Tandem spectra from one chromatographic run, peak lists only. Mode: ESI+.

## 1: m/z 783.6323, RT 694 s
198.9733 1
783.6295 100

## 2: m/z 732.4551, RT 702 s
124.9355 5
142.9456 4
167.9790 85
176.9899 3
184.0712 4
185.9895 56
299.1947 75
413.2047 100
435.1857 14
456.2469 13
478.2280 93
479.2304 4
689.4056 10
732.4515 99

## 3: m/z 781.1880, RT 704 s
65.0427 7
65.9641 7
167.0707 7
311.2910 11
312.2966 14
314.3499 7
324.3276 8
326.9234 6
349.8723 7
361.2940 8
394.1118 7
475.3715 7
567.2161 8
781.1825 100

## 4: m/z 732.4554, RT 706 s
124.9355 5
142.9461 5
167.9790 83
185.9894 51
299.1946 69
300.1974 3
413.2047 96
414.2100 4
435.1870 14
456.2458 11
478.2284 94
479.2304 4
689.4099 11
732.4517 100

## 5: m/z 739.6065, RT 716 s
739.6026 100
739.7673 3

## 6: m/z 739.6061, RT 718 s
195.0018 1
739.6030 100

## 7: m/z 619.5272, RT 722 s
397.4455 1
619.5231 100

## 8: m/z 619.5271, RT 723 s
490.2467 1
619.5229 100

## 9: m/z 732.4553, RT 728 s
124.9356 3
142.9457 4
167.9791 82
176.9898 3
185.9897 53
224.0035 3
226.0206 2
299.1946 73
413.2051 98
435.1856 15
456.2475 12
478.2289 96
689.4113 10
732.4521 100

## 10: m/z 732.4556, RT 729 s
124.9365 4
133.0852 3
142.9471 6
167.9789 88
185.9895 55
299.1944 73
413.2047 98
414.2070 4
435.1863 15
456.2454 11
478.2282 90
479.2362 3
689.4117 7
732.4510 100

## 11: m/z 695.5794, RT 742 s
283.2625 1
309.2778 1
310.2801 1
311.2929 58
312.2971 2
339.3236 2
340.3286 1
695.5756 100

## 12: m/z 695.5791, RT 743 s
311.2932 32
312.2963 4
339.3248 1
695.5762 100

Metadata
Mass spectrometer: LTQ Orbitrap Elite
Study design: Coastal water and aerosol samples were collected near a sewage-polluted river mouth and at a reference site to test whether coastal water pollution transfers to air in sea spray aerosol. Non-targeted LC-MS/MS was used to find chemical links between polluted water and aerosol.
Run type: blank
Dataset: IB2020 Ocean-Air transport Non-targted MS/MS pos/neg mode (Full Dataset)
